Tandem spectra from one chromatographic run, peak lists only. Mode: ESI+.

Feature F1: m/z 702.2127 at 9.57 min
vs, over 50%	355.0705
s, 20 to 50%	223.0643	281.0513	285.0100	299.0641	341.0178	356.0714	359.0320	371.1041
m, 5 to 20%	224.0614	225.0462	267.0023	300.0658	429.0906

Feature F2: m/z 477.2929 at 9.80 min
vs, over 50%	253.0432	309.1056
s, 20 to 50%	365.1694
m, 5 to 20%	147.1158	254.0459	310.1112	327.1189	366.1661	474.3523
w, up to 5%	80.9494	121.0158	177.0122	271.0540	475.4138

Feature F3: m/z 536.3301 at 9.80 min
vs, over 50%	253.0444	282.2812	309.1067	365.1671
s, 20 to 50%	299.3047	499.2761
m, 5 to 20%	147.1183	271.0527	281.2957	283.2853	310.1045	366.1742	421.2342	422.2327

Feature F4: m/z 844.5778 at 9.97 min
vs, over 50%	844.5803

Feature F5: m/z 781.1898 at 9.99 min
vs, over 50%	781.1866
m, 5 to 20%	223.0655	299.0622	355.0716	356.0703	357.0685	373.1015
w, up to 5%	285.0099	300.0625	301.0588	342.0199	359.0248	361.0285	431.0900

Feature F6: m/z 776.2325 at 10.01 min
vs, over 50%	355.0703
s, 20 to 50%	223.0644	299.0635	356.0711	359.0287	371.1023
m, 5 to 20%	281.0522	285.0109	300.0635	341.0188	357.0696	372.1025	373.0962	429.0886

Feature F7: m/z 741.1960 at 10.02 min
vs, over 50%	281.0508	299.0617	359.0306
s, 20 to 50%	149.0455	167.0557	225.0433	239.0966	300.0635	341.0190	355.0702	360.0295	415.0366
m, 5 to 20%	221.0851	282.0496

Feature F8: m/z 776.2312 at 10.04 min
vs, over 50%	355.0700
s, 20 to 50%	223.0637	285.0109	299.0618	356.0693	359.0306	371.1008
m, 5 to 20%	149.0454	225.0448	267.0001	281.0512	357.0685	429.0859	430.0898

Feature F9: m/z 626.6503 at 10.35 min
vs, over 50%	623.0327	624.0326
m, 5 to 20%	393.9796	394.9687	476.9926	541.0114	542.0088	625.0396
w, up to 5%	223.0640	331.9627	355.0738	477.9846	478.9901	559.0162

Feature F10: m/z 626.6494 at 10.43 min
vs, over 50%	623.0292	624.0305
m, 5 to 20%	476.9952	477.9888	541.0084	542.0095	559.0189	560.0234	625.0349
w, up to 5%	190.9015	456.9880	478.9850	540.0026	622.0328

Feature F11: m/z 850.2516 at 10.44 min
vs, over 50%	355.0709
s, 20 to 50%	223.0632	299.0637	356.0721	359.0294	371.1005	429.0887
m, 5 to 20%	281.0521	285.0114	297.0827	341.0209	357.0675	372.1017	445.1223

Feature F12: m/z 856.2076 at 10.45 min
vs, over 50%	856.2075
s, 20 to 50%	355.0694	357.0701
m, 5 to 20%	223.0650	299.0626	356.0698	358.0701	359.0283	359.0683	361.0259	371.1010	373.0971	429.0837	431.0859

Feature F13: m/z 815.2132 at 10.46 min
vs, over 50%	355.0700
s, 20 to 50%	221.0848	239.0960	281.0522	285.0097	299.0639	300.0611	356.0691
m, 5 to 20%	149.0452	167.0572	225.0465	341.0185	359.0272	415.0382

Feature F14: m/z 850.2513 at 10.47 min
vs, over 50%	355.0709
s, 20 to 50%	299.0619	356.0713	357.0693	359.0303	371.1014	429.0889
m, 5 to 20%	223.0641	281.0515	285.0100	341.0190	360.0281	372.1012	430.0910

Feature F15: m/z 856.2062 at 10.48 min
vs, over 50%	856.2097
s, 20 to 50%	355.0710	356.0720	357.0678
m, 5 to 20%	281.0515	299.0602	300.0629	301.0623	358.0697	359.0287	361.0257	372.1025	373.1004	431.0842

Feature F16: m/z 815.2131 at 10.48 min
vs, over 50%	355.0703
s, 20 to 50%	221.0852	225.0437	239.0958	285.0083	299.0624	356.0701
m, 5 to 20%	147.0668	149.0448	167.0556	281.0531	300.0644	359.0278	415.0357

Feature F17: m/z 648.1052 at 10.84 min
vs, over 50%	648.1058	648.4417
m, 5 to 20%	647.4247	647.4767	648.3627

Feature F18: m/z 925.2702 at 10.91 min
vs, over 50%	355.0700	371.1005
s, 20 to 50%	223.0627	299.0631	356.0718	357.0683	359.0298	429.0902	430.0909	922.0088
m, 5 to 20%	281.0506	341.0204	372.1010	373.1023

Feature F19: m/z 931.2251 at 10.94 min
vs, over 50%	929.2249	931.2244
s, 20 to 50%	299.0657	355.0673	357.0652
m, 5 to 20%	300.0619	343.0166	356.0723	358.0702	359.0346	373.1010	430.0952	431.0845	432.0883

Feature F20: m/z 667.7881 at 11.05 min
vs, over 50%	667.7896
s, 20 to 50%	311.2957
m, 5 to 20%	312.2997
w, up to 5%	311.1317	665.4501

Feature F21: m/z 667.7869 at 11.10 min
vs, over 50%	667.7873
m, 5 to 20%	311.2950
w, up to 5%	312.3001	447.3068	664.4549	665.4208

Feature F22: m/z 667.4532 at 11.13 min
vs, over 50%	667.4528
m, 5 to 20%	311.2962
w, up to 5%	251.0892	355.0750	409.2639	439.2039	447.2933

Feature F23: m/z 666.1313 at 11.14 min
vs, over 50%	311.2944	663.4547
s, 20 to 50%	438.1888	438.2788	664.4636

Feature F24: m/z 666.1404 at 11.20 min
vs, over 50%	311.2944	663.4671
s, 20 to 50%	495.2636
m, 5 to 20%	309.2757

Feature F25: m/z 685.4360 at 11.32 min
vs, over 50%	685.4360

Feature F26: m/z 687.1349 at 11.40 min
vs, over 50%	685.4353	687.1357
w, up to 5%	158.9639	351.2264

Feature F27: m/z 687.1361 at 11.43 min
vs, over 50%	687.1348
s, 20 to 50%	685.4364
w, up to 5%	371.1641	564.3657	685.3190	685.5683

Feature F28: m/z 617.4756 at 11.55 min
vs, over 50%	559.5161
s, 20 to 50%	560.5209
m, 5 to 20%	393.9724	455.9870	477.9908	540.0110	558.0150	561.5228	615.5787
w, up to 5%	158.9656	415.9712	476.0099	559.3626

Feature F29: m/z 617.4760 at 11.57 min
vs, over 50%	559.5198
s, 20 to 50%	560.5214
m, 5 to 20%	477.9851	540.0065	558.0195	561.5207	615.5796
w, up to 5%	269.9350	331.9520	393.9727	415.9657	455.9941	475.9927	617.4705

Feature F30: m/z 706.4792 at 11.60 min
vs, over 50%	706.4811
m, 5 to 20%	559.5117	560.5294

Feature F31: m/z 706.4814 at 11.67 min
vs, over 50%	706.4828
w, up to 5%	701.6214

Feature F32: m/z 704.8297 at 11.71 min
vs, over 50%	226.9529	355.0664

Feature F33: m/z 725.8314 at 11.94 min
vs, over 50%	725.8295
m, 5 to 20%	226.9537	685.4384	686.4338
w, up to 5%	216.9268	218.9179	496.3327	723.4892

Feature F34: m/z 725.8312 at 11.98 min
vs, over 50%	725.8279
m, 5 to 20%	216.9274	226.9503	685.4355	686.4396	723.6130

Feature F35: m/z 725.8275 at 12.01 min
vs, over 50%	725.8302
m, 5 to 20%	686.4424
w, up to 5%	216.9264	685.4419	687.4444

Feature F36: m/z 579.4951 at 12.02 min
vs, over 50%	579.4964
m, 5 to 20%	80.9460	107.9676	206.8957	216.9242	576.4249	577.3334
w, up to 5%	158.9652	373.6671

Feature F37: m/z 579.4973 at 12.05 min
vs, over 50%	579.4987
m, 5 to 20%	90.9786	226.9534	576.4189
w, up to 5%	216.9203

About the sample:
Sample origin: Acinonyx jubatus
Acquired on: maXis
Treatment: Special Beef diet
Material: feces
Health: healthy
Data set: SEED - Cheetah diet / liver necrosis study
